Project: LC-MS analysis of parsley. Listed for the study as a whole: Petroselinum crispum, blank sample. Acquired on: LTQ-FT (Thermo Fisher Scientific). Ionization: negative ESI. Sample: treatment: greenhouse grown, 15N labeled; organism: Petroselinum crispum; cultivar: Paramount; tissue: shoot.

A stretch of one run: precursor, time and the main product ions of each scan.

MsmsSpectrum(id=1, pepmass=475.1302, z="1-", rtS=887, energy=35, mass=[241.1523, 280.2644, 281.2207, 312.9734, 353.7471, 371.0288, 377.3166, 439.1888, 456.0659, 457.2334], intensity=[118, 104, 93, 141, 85, 212, 150, 94, 170, 1000])

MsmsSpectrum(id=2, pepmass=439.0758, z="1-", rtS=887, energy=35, mass=[241.0577, 259.1137, 277.1463, 305.0421, 308.9919, 309.8660, 341.2372, 353.3419, 395.0503, 421.1873], intensity=[108, 186, 79, 1000, 77, 55, 194, 119, 149, 167])

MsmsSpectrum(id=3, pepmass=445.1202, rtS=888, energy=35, mass=[203.0263], intensity=[1000])

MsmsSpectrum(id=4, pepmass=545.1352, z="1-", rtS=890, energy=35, mass=[202.9763], intensity=[1000])

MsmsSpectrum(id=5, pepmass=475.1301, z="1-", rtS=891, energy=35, mass=[203.1719, 220.9811, 280.9872, 313.2090, 341.1868, 343.4021, 377.1142, 385.2299, 457.2189, 459.3551], intensity=[199, 281, 606, 171, 405, 144, 206, 294, 1000, 262])

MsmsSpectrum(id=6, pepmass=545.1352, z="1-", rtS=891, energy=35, mass=[203.0977, 204.0638, 308.1804, 368.9678, 431.3184, 441.8955, 467.3770, 501.3356, 509.3478, 526.9873], intensity=[1000, 991, 56, 69, 152, 55, 67, 57, 71, 89])

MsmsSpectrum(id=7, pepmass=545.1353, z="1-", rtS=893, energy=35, mass=[203.0352], intensity=[1000])

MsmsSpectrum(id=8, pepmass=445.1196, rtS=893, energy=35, mass=[203.0901, 283.0902, 309.1492], intensity=[1000, 36, 57])

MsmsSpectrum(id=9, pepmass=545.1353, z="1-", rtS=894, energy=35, mass=[203.0832, 204.1148, 215.0031, 334.1643, 349.2078, 354.0130, 412.1487, 413.3741, 502.3405, 527.0167], intensity=[1000, 456, 56, 50, 61, 98, 107, 58, 241, 56])

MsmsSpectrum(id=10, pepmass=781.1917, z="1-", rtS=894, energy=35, mass=[397.1548, 438.9875, 530.0707, 532.9694, 539.3358, 604.9958, 617.0595, 645.2309, 683.1561, 707.8843], intensity=[163, 266, 120, 216, 146, 553, 130, 1000, 323, 131])

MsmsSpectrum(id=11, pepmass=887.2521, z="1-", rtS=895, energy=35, mass=[380.8894, 456.9041, 545.0707, 550.8436, 585.3549, 645.1964, 709.1565, 739.0447, 784.8841, 848.0723], intensity=[69, 41, 154, 51, 129, 1000, 83, 76, 87, 60])

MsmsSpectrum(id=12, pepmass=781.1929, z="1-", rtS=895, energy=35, mass=[335.0111, 438.3544, 439.0084, 514.8463, 570.6826, 604.9162, 645.2037, 646.8596, 677.0635, 692.8409], intensity=[839, 459, 1000, 905, 892, 610, 738, 688, 456, 443])

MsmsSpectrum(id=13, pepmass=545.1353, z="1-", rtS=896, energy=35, mass=[203.0474, 204.0397, 334.3911, 375.1589, 383.0593, 398.1226, 409.2595, 427.8321, 501.7768, 509.8965], intensity=[1000, 978, 53, 112, 68, 126, 110, 53, 50, 73])

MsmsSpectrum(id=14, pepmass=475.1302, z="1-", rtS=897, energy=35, mass=[324.2138, 325.8508, 329.6824, 331.8934, 342.1038, 396.2616, 410.9552, 432.1658, 456.0844, 458.0996], intensity=[161, 516, 187, 372, 1000, 346, 162, 162, 336, 221])

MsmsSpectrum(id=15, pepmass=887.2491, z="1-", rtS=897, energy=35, mass=[435.2814, 526.9677, 545.0833, 572.7883, 645.2821, 665.3309, 739.1699, 753.0585, 765.3492, 807.2065], intensity=[41, 128, 174, 77, 1000, 92, 181, 52, 107, 181])

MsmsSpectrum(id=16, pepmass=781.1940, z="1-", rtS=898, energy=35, mass=[341.2628, 439.1390, 440.2485, 533.1951, 603.0446, 605.1763, 645.2205, 683.0714, 737.1298, 748.4024], intensity=[206, 155, 158, 164, 95, 141, 1000, 312, 136, 129])

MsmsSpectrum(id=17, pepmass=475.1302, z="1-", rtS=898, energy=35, mass=[313.9187, 326.1588, 333.0287, 342.2657, 384.2358, 384.8903, 388.1989, 403.2644, 446.3877], intensity=[542, 1000, 458, 584, 375, 632, 374, 583, 658])

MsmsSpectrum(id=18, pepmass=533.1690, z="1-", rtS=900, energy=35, mass=[191.0623], intensity=[1000])

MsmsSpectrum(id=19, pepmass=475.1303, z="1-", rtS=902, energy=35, mass=[191.9835, 267.7045, 284.2183, 326.1972, 342.0124, 360.0101, 403.7689, 412.7187, 429.3855, 457.9486], intensity=[114, 134, 114, 91, 270, 104, 83, 164, 114, 1000])

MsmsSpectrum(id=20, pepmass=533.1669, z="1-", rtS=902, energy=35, mass=[191.1156], intensity=[1000])

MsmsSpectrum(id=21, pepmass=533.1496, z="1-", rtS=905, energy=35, mass=[190.9943], intensity=[1000])

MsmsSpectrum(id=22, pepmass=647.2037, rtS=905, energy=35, mass=[265.1262, 304.9792, 379.2546, 397.2928, 415.1934, 573.2438, 586.5955, 587.3270, 605.2297, 615.2899], intensity=[157, 89, 111, 128, 291, 113, 152, 634, 1000, 452])

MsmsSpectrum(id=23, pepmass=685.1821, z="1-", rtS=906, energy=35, mass=[302.9427, 321.0109, 343.0001, 344.9895, 363.0145, 521.0862, 539.1970, 581.1211, 625.1662, 667.1064], intensity=[33, 61, 199, 51, 57, 192, 60, 155, 169, 1000])

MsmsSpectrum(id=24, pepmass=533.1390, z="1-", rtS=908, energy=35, mass=[191.0073], intensity=[1000])

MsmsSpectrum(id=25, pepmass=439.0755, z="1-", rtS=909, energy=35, mass=[190.9941, 259.1131, 277.1237, 304.9494, 335.0026, 341.1726, 376.9108, 379.1545, 387.3700, 421.2074], intensity=[189, 222, 125, 1000, 708, 271, 140, 89, 99, 394])

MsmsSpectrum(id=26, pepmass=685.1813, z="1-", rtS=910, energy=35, mass=[303.1024, 321.1796, 343.0377, 344.9429, 521.1798, 539.1262, 581.2283, 625.2183, 667.1475], intensity=[73, 58, 271, 43, 203, 102, 217, 160, 1000])

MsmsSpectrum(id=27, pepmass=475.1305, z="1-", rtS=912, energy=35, mass=[132.8486, 279.0594, 336.0693, 340.9395, 370.9799, 413.1281, 438.0725, 456.8270], intensity=[63, 69, 34, 303, 92, 254, 43, 1000])

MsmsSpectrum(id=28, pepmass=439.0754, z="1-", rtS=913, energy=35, mass=[191.0717, 230.9140, 259.1440, 277.1469, 305.0251, 334.9412, 341.1809, 349.1078, 376.8943, 420.9845], intensity=[659, 138, 738, 149, 660, 1000, 676, 181, 577, 679])

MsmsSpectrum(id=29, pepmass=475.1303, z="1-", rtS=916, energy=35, mass=[132.9910, 191.8984, 313.1445, 340.9735, 353.0383, 371.0717, 412.9964, 439.1223, 456.1127, 456.9448], intensity=[92, 47, 106, 129, 51, 272, 254, 122, 132, 1000])

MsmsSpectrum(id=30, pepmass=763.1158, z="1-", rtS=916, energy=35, mass=[317.2267, 420.9783, 427.3022, 467.1460, 521.1551, 553.0041, 571.5259, 699.2385, 744.4321], intensity=[59, 1000, 32, 59, 78, 77, 64, 60, 82])

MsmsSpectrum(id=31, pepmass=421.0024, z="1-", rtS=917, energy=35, mass=[191.0253, 317.1055, 403.0406], intensity=[1000, 35, 45])

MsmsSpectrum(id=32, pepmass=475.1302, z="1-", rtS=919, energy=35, mass=[174.9936, 297.3121, 312.8483, 341.0963, 370.9930, 395.1498, 402.9756, 413.0483, 438.9200, 456.9253], intensity=[38, 34, 44, 202, 181, 47, 108, 213, 96, 1000])

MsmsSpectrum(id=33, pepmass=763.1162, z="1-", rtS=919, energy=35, mass=[254.8522, 342.7089, 421.0996, 570.9594, 588.9557, 591.0248, 660.5423, 664.2042], intensity=[83, 33, 1000, 59, 60, 93, 36, 126])

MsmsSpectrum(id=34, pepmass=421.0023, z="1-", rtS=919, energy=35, mass=[190.9849, 402.9726], intensity=[1000, 43])

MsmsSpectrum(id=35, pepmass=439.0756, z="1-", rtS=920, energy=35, mass=[190.9572, 259.1227, 276.8765, 304.9830, 309.0111, 333.0124, 334.9139, 341.1287, 377.0635, 421.0528], intensity=[887, 295, 407, 490, 123, 173, 1000, 368, 120, 831])

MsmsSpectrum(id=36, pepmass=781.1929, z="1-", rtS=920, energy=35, mass=[437.1522, 438.9481, 551.2625, 570.7694, 588.9810, 624.9858, 643.2540, 683.1907, 762.9709], intensity=[47, 1000, 40, 46, 45, 46, 48, 30, 32])

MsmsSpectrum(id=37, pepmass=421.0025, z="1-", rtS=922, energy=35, mass=[190.9841, 317.0263, 403.0721], intensity=[1000, 32, 33])

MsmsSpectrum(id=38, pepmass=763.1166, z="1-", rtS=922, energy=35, mass=[273.2672, 321.2905, 402.9340, 421.1930, 482.7943, 571.2293, 590.9177, 615.1822, 660.0681, 666.8585], intensity=[38, 30, 67, 1000, 41, 30, 30, 155, 260, 34])

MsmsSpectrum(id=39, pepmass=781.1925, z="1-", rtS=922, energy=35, mass=[228.9301, 317.1280, 335.0101, 438.8885, 588.8041, 601.1188, 645.2743], intensity=[32, 48, 74, 1000, 260, 47, 47])

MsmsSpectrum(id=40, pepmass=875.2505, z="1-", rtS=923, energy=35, mass=[645.3866, 701.0492, 776.9203], intensity=[567, 1000, 817])

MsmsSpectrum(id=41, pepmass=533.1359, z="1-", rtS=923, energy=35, mass=[191.0337, 192.0787, 339.1570, 341.8644, 358.1019, 436.0339, 444.6842, 470.3704, 489.3221, 516.0109], intensity=[979, 709, 35, 215, 54, 1000, 46, 71, 75, 92])

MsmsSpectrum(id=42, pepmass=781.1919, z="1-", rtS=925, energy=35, mass=[316.9413, 334.9645, 438.9478, 496.9253, 605.1165, 645.2816, 683.1245, 692.3946], intensity=[45, 106, 1000, 41, 61, 36, 33, 46])

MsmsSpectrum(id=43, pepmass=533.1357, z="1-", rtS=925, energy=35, mass=[191.0861, 192.0165, 341.7745, 343.9270, 418.3365, 430.0349, 430.8824, 435.9282, 472.4558, 517.0927], intensity=[955, 670, 557, 85, 55, 104, 55, 1000, 82, 124])

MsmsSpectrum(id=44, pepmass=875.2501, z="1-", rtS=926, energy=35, mass=[598.9781, 645.5443, 671.0366, 684.8245], intensity=[1000, 635, 240, 504])

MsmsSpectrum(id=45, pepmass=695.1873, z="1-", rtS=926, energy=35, mass=[203.0348, 353.0496, 398.9579, 490.7101, 503.0195, 518.9351, 583.0663, 596.8500, 650.9946, 663.4185], intensity=[386, 345, 181, 121, 1000, 386, 147, 410, 182, 147])

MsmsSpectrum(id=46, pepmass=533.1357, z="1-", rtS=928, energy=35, mass=[191.0215, 192.1331, 251.7965, 341.9108, 352.0806, 399.7471, 403.3323, 436.0241, 442.1801, 502.1658], intensity=[797, 387, 47, 641, 77, 47, 110, 1000, 56, 52])

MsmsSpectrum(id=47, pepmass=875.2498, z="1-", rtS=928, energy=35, mass=[683.0831, 685.1317], intensity=[1000, 622])

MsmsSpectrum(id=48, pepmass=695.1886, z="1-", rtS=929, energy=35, mass=[334.9848, 347.1716, 502.8398, 507.3323, 514.7997, 519.2692, 544.2366, 560.6250, 596.9638, 677.2744], intensity=[1000, 98, 785, 181, 205, 275, 241, 348, 401, 548])

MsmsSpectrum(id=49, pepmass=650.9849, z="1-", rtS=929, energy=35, mass=[458.9344], intensity=[1000])

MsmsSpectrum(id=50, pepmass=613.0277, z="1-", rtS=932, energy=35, mass=[421.0296], intensity=[1000])

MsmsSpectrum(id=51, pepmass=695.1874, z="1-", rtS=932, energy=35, mass=[352.1438, 353.2122, 485.0554, 503.0200, 529.1957, 597.1978, 620.8814, 649.0753, 672.3897], intensity=[162, 200, 291, 1000, 121, 108, 199, 200, 821])

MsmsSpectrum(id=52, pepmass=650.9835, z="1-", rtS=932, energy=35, mass=[458.9451], intensity=[1000])

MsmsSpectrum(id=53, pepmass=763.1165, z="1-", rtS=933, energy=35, mass=[421.1152, 422.0198, 569.7037, 571.3748, 572.8516, 666.8249, 745.8549], intensity=[706, 194, 196, 512, 1000, 157, 490])

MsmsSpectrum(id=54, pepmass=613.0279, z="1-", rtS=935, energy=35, mass=[402.8302, 421.0146], intensity=[31, 1000])

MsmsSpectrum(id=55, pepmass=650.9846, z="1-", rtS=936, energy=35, mass=[459.0452], intensity=[1000])

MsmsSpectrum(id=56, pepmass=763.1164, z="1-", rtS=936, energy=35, mass=[259.0867, 324.0249, 421.1320, 422.1475, 571.6371], intensity=[281, 141, 1000, 637, 447])

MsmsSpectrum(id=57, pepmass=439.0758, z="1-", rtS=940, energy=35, mass=[191.0445, 203.0635, 228.9715, 259.1232, 333.0312, 333.9304, 334.9617, 341.2478, 393.8556, 420.9150], intensity=[246, 173, 138, 385, 153, 203, 1000, 220, 156, 477])

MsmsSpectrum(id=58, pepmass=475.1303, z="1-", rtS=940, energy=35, mass=[341.1500, 370.9297, 394.8695, 413.0265, 430.1379, 430.7850, 438.8955, 456.8442], intensity=[122, 392, 32, 509, 43, 63, 80, 1000])

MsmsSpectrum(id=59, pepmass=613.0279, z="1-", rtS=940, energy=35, mass=[402.8883, 421.0508], intensity=[66, 1000])

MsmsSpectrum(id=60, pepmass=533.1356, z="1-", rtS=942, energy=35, mass=[190.9751], intensity=[1000])

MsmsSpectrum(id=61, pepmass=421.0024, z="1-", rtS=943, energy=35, mass=[190.9404, 402.9907], intensity=[1000, 38])

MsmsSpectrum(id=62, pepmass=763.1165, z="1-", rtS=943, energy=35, mass=[298.8432, 421.0093, 532.7970, 545.3224, 591.3314, 716.7861, 726.5930], intensity=[44, 1000, 78, 56, 76, 51, 44])

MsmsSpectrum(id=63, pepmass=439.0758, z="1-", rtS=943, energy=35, mass=[191.0506, 231.0089, 259.0504, 277.0783, 305.1196, 332.8569, 333.8067, 334.7908, 341.2712, 421.1412], intensity=[259, 133, 243, 220, 229, 124, 152, 1000, 213, 605])

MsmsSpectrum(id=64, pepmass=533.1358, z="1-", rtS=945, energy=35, mass=[191.0217, 515.6280], intensity=[1000, 61])

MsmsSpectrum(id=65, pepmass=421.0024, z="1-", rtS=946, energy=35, mass=[190.9920, 402.9098], intensity=[1000, 37])

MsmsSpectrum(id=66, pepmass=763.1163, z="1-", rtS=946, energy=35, mass=[317.0630, 421.0566, 663.1630], intensity=[48, 1000, 74])

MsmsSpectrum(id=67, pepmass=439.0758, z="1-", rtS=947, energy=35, mass=[191.0303, 217.1503, 277.1546, 317.1681, 333.2286, 334.3246, 335.0627, 341.0767, 402.9779, 421.0876], intensity=[556, 119, 200, 208, 180, 407, 1000, 182, 192, 650])

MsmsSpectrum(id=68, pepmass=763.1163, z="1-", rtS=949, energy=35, mass=[402.6765, 421.0725, 424.8914, 515.0394, 571.1946, 685.5522], intensity=[84, 1000, 116, 76, 102, 130])

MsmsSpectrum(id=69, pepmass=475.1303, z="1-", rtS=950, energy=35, mass=[341.0866, 370.9415, 385.0094, 394.7802, 412.9833, 438.9279, 456.8712], intensity=[83, 160, 79, 37, 232, 88, 1000])

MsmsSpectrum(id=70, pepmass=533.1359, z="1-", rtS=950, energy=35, mass=[190.9874, 192.0442, 298.0303, 341.9267, 399.9614, 418.0310, 435.9560], intensity=[624, 298, 79, 739, 44, 37, 1000])

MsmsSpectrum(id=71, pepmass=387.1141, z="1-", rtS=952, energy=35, mass=[341.1028], intensity=[1000])

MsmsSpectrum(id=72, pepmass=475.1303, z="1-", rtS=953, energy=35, mass=[340.9808, 370.9359, 395.0954, 413.0179, 438.7758, 457.0354], intensity=[87, 147, 69, 306, 39, 1000])

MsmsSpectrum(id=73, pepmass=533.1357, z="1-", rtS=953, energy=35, mass=[191.1999, 192.0584, 237.8158, 331.8715, 341.9434, 402.7582, 435.9500, 516.7012], intensity=[955, 528, 135, 110, 738, 91, 1000, 71])

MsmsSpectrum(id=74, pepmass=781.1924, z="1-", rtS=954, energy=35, mass=[231.0844, 291.2401, 316.9759, 402.9250, 421.1083, 436.9885, 438.8266, 490.9777, 639.3573, 731.1751], intensity=[77, 44, 76, 102, 154, 153, 1000, 67, 35, 118])

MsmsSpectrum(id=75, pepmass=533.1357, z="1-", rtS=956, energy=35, mass=[191.1228, 192.1001, 297.9127, 323.9682, 341.9180, 343.1085, 436.0295, 490.4628], intensity=[1000, 494, 65, 63, 461, 45, 977, 96])

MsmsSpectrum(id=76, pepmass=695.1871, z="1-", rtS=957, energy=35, mass=[413.2251, 501.7287, 503.1936, 561.2447, 676.7969, 677.4619], intensity=[253, 237, 1000, 250, 266, 210])

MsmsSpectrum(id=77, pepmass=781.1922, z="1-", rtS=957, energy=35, mass=[335.3297, 438.9856, 587.8547, 588.9692, 619.2626, 683.0016, 735.1628, 762.5783, 763.1792], intensity=[104, 1000, 90, 50, 81, 48, 37, 40, 97])

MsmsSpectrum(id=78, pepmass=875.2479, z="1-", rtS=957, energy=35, mass=[333.2034, 460.9694, 777.4822], intensity=[327, 1000, 191])

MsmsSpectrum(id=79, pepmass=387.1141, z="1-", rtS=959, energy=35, mass=[341.1198], intensity=[1000])

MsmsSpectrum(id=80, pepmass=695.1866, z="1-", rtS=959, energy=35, mass=[310.9689, 353.0787, 498.7748, 503.1221, 515.0596, 532.6880, 597.1275, 676.7347], intensity=[213, 955, 277, 276, 169, 307, 1000, 214])

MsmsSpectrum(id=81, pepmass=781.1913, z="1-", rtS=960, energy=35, mass=[272.9629, 275.1158, 335.1431, 439.0008, 545.0528, 570.8205, 589.0018, 614.6967, 619.0365, 762.7060], intensity=[61, 168, 55, 1000, 180, 106, 210, 65, 70, 204])

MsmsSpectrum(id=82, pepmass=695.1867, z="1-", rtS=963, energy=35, mass=[352.9348, 502.8500, 532.0952, 597.1413, 658.2806, 677.1856], intensity=[355, 582, 412, 541, 409, 1000])

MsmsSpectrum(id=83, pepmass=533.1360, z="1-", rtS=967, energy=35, mass=[191.1166], intensity=[1000])

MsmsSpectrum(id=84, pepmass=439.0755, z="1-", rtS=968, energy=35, mass=[190.9114, 231.1540, 304.9569, 308.9665, 310.3364, 332.9433, 334.9723, 341.0667, 377.0186, 421.1244], intensity=[557, 158, 743, 103, 119, 198, 1000, 227, 117, 666])

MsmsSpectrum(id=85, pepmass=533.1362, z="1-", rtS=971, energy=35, mass=[191.0785], intensity=[1000])

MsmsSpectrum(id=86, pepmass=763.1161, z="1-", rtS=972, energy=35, mass=[273.0846, 299.2134, 402.8532, 421.0306, 571.0644, 591.5550, 629.0256, 663.1356, 675.2043, 718.4943], intensity=[57, 46, 68, 1000, 253, 97, 156, 121, 93, 94])

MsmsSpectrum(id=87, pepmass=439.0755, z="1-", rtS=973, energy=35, mass=[191.1351, 209.1796, 229.1082, 274.9608, 305.0458, 316.9697, 334.9861, 341.2787, 403.1991, 421.1401], intensity=[258, 111, 105, 111, 898, 224, 1000, 173, 170, 556])

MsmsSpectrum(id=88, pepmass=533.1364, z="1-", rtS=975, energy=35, mass=[191.0717], intensity=[1000])

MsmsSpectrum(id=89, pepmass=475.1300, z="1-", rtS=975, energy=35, mass=[259.3147, 302.9653, 340.8909, 367.9813, 370.8659, 385.1042, 395.1392, 413.0451, 438.9891, 456.8184], intensity=[38, 54, 102, 41, 192, 88, 81, 222, 113, 1000])

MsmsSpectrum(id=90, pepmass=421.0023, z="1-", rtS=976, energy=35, mass=[190.9301, 317.0600, 403.0819], intensity=[1000, 55, 60])

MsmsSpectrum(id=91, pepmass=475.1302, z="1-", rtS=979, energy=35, mass=[133.0218, 190.9132, 341.1362, 364.8974, 370.8032, 385.0318, 395.1098, 412.7731, 413.3839, 456.9001], intensity=[64, 125, 244, 70, 120, 100, 111, 274, 86, 1000])

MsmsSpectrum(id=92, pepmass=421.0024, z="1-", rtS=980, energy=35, mass=[190.9607, 317.0783, 403.0069], intensity=[1000, 56, 60])

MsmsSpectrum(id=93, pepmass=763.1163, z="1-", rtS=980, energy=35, mass=[316.8966, 329.0134, 402.8983, 421.2319, 453.0925, 579.1918, 591.1732, 629.2886, 715.1248, 717.3603], intensity=[477, 302, 328, 491, 314, 224, 1000, 385, 197, 284])

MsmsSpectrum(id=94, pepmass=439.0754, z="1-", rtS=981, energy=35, mass=[190.9123, 304.9463, 334.8813, 348.9257, 350.7136, 377.2017, 379.0526, 394.8167, 403.0185, 420.9837], intensity=[309, 1000, 860, 151, 76, 97, 214, 95, 70, 313])

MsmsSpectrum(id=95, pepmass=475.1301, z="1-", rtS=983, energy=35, mass=[133.0926, 340.8303, 370.9719, 385.0385, 395.4190, 412.8911, 429.1669, 431.0482, 456.3606, 457.0044], intensity=[192, 209, 638, 124, 188, 280, 131, 109, 124, 1000])

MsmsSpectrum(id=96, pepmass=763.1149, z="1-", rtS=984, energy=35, mass=[255.0762, 317.1869, 403.1975, 421.1129, 515.0102, 586.7436, 591.1923, 629.1275, 658.5441, 672.9189], intensity=[60, 64, 157, 1000, 90, 97, 351, 187, 221, 74])

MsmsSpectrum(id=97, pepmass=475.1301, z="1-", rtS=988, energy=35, mass=[133.0729, 316.2284, 323.9861, 342.1045, 371.9352, 388.0152, 394.9441, 413.9734, 457.5475, 458.4353], intensity=[162, 118, 145, 706, 265, 316, 172, 383, 1000, 303])

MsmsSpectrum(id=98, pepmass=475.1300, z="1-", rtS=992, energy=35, mass=[133.8889, 298.1056, 342.1208, 377.8233, 383.9373, 401.9358, 402.8138, 414.0128, 457.3718, 458.0302], intensity=[121, 211, 699, 474, 102, 147, 92, 294, 201, 1000])

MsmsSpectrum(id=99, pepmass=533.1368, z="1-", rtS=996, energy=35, mass=[191.0917], intensity=[1000])

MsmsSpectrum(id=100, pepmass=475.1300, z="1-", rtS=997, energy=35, mass=[133.9950, 256.0911, 283.7129, 341.8885, 370.9734, 385.9498, 390.9552, 403.8671, 414.1902, 458.0121], intensity=[662, 211, 160, 1000, 196, 391, 603, 401, 569, 751])
